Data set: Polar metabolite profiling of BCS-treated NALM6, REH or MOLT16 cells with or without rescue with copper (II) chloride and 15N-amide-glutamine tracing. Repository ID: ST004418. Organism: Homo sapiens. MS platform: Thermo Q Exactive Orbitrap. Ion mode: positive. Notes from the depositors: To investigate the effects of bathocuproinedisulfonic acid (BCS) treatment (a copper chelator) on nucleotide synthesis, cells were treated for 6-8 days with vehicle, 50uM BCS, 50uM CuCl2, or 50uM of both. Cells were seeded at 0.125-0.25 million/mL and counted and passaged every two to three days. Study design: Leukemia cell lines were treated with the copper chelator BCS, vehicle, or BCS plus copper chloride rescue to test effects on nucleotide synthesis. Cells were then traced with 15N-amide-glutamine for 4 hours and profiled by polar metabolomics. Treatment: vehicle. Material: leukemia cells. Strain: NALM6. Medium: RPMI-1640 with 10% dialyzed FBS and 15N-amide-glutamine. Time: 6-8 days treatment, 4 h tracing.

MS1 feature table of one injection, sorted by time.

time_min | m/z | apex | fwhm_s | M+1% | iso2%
3.68 | 369.002 | 2.2e5 | 33 | - | -
3.68 | 87.399 | 1.9e5 | 25 | - | -
3.68 | 181.017 | 1.5e5 | 20 | - | -
3.68 | 206.066 | 1.1e5 | 87 | - | -
3.68 | 196.126 | 8.3e4 | 19 | - | -
3.68 | 481.941 | 8.2e4 | 26 | - | -
3.68 | 207.017 | 7.4e4 | 26 | - | -
3.68 | 798.593 | 6.9e4 | 23 | - | -
3.71 | 846.898 | 6.6e5 | 20 | 43 | 37
3.71 | 411.943 | 3.1e5 | 57 | - | -
3.71 | 446.018 | 2.2e5 | 64 | - | -
3.71 | 721.503 | 1.4e5 | 131 | - | -
3.71 | 81.394 | 1.1e5 | 25 | - | -
3.71 | 791.620 | 7.6e4 | 12 | - | -
3.73 | 171.077 | 3.6e5 | 31 | - | -
3.73 | 781.550 | 8.0e4 | 10 | - | -
3.76 | 245.112 | 2.0e5 | 26 | - | -
3.76 | 128.143 | 6.5e4 | 12 | - | -
3.76 | 175.148 | 6.0e4 | 25 | - | -
3.78 | 213.099 | 1.8e5 | 46 | - | -
3.78 | 202.071 | 1.3e5 | 28 | - | -
3.78 | 381.019 | 1.0e5 | 28 | - | -
3.78 | 172.170 | 8.4e4 | 12 | - | -
3.78 | 722.506 | 8.3e4 | 45 | - | -
3.81 | 137.082 | 4.4e5 | 6 | - | -
3.81 | 487.005 | 3.1e5 | 45 | - | -
3.81 | 359.053 | 2.6e5 | 20 | - | -
3.81 | 428.950 | 1.9e5 | 46 | - | -
3.81 | 111.493 | 1.6e5 | 71 | - | -
3.81 | 211.118 | 1.1e5 | 16 | - | -
3.81 | 230.065 | 9.8e4 | 30 | - | -
3.81 | 226.074 | 8.5e4 | 12 | - | -
3.81 | 315.173 | 6.6e4 | 36 | - | -
3.83 | 342.026 | 4.4e5 | 19 | - | -
3.83 | 324.016 | 3.0e5 | 17 | - | -
3.83 | 480.948 | 2.0e5 | 53 | - | -
3.85 | 336.108 | 5.9e5 | 38 | 13 | -
3.85 | 412.935 | 2.4e5 | 65 | - | -
3.85 | 260.075 | 1.2e5 | 57 | - | -
3.85 | 422.976 | 8.1e4 | 44 | - | -
3.85 | 355.062 | 7.9e4 | 38 | - | -
3.85 | 114.055 | 7.6e4 | 16 | - | -
3.85 | 167.034 | 6.3e4 | 7 | - | -
3.88 | 206.083 | 1.3e5 | 41 | - | -
3.90 | 449.967 | 5.4e5 | 70 | 18 | -
3.90 | 343.030 | 6.3e4 | 13 | - | -
3.93 | 252.107 | 4.0e5 | 22 | - | -
3.93 | 215.102 | 2.3e5 | 49 | - | -
3.93 | 213.087 | 2.1e5 | 39 | - | -
3.95 | 150.113 | 1.8e5 | 17 | - | -
3.95 | 337.101 | 1.7e5 | 42 | - | -
3.95 | 258.107 | 1.3e5 | 19 | - | -
3.95 | 154.050 | 1.1e5 | 39 | - | -
3.95 | 175.090 | 9.8e4 | 100 | - | -
3.95 | 447.346 | 6.9e4 | 12 | - | -
3.95 | 193.122 | 6.0e4 | 12 | - | -
3.95 | 230.247 | 5.9e4 | 7 | - | -
3.97 | 227.103 | 1.3e5 | 38 | - | -
3.97 | 627.531 | 8.6e4 | 22 | - | -
4.00 | 446.009 | 5.7e5 | 65 | - | -
4.00 | 446.027 | 1.2e5 | 45 | - | -
4.00 | 443.039 | 1.0e5 | 20 | - | -
4.00 | 844.942 | 9.9e4 | 46 | - | -
4.00 | 270.096 | 9.2e4 | 19 | - | -
4.00 | 290.058 | 8.7e4 | 12 | - | -
4.00 | 419.111 | 7.2e4 | 15 | - | -
4.00 | 180.095 | 6.3e4 | 13 | - | -
4.02 | 414.034 | 2.5e5 | 10 | - | -
4.02 | 90.547 | 8.2e4 | 17 | - | -
4.02 | 237.196 | 7.8e4 | 41 | - | -
4.02 | 435.938 | 6.9e4 | 15 | - | -
4.02 | 279.092 | 6.8e4 | 9 | - | -
4.05 | 842.945 | 3.6e5 | 39 | - | -
4.05 | 157.061 | 2.2e5 | 28 | - | -
4.05 | 384.293 | 1.0e5 | 62 | - | -
4.05 | 90.108 | 9.9e4 | 26 | - | -
4.07 | 157.097 | 1.7e5 | 26 | - | -
4.07 | 182.091 | 1.1e5 | 41 | - | -
4.07 | 93.021 | 6.8e4 | 22 | - | -
4.07 | 354.335 | 6.8e4 | 20 | - | -
4.07 | 262.200 | 6.2e4 | 23 | - | -
4.10 | 288.070 | 8.0e4 | 20 | - | -
4.12 | 162.076 | 5.4e5 | 44 | - | -
4.14 | 137.082 | 6.1e5 | 6 | - | -
4.14 | 140.082 | 5.2e5 | 6 | - | -
4.14 | 112.087 | 4.7e5 | 7 | - | -
4.14 | 122.071 | 3.4e5 | 7 | - | -
4.14 | 130.050 | 3.0e5 | 25 | - | -
4.14 | 202.108 | 2.5e5 | 59 | - | -
4.14 | 167.093 | 1.5e5 | 7 | - | -
4.14 | 506.256 | 9.4e4 | 148 | - | -
4.14 | 155.045 | 7.8e4 | 29 | - | -
4.14 | 320.022 | 6.2e4 | 23 | - | -
4.17 | 394.287 | 6.9e4 | 7 | - | -
4.19 | 492.985 | 9.3e4 | 77 | - | -
4.19 | 294.115 | 7.7e4 | 45 | - | -
4.19 | 450.973 | 7.4e4 | 30 | - | -
4.22 | 180.066 | 8.9e4 | 48 | - | -
4.24 | 843.939 | 3.0e5 | 36 | - | -
4.24 | 303.070 | 2.2e5 | 30 | - | -
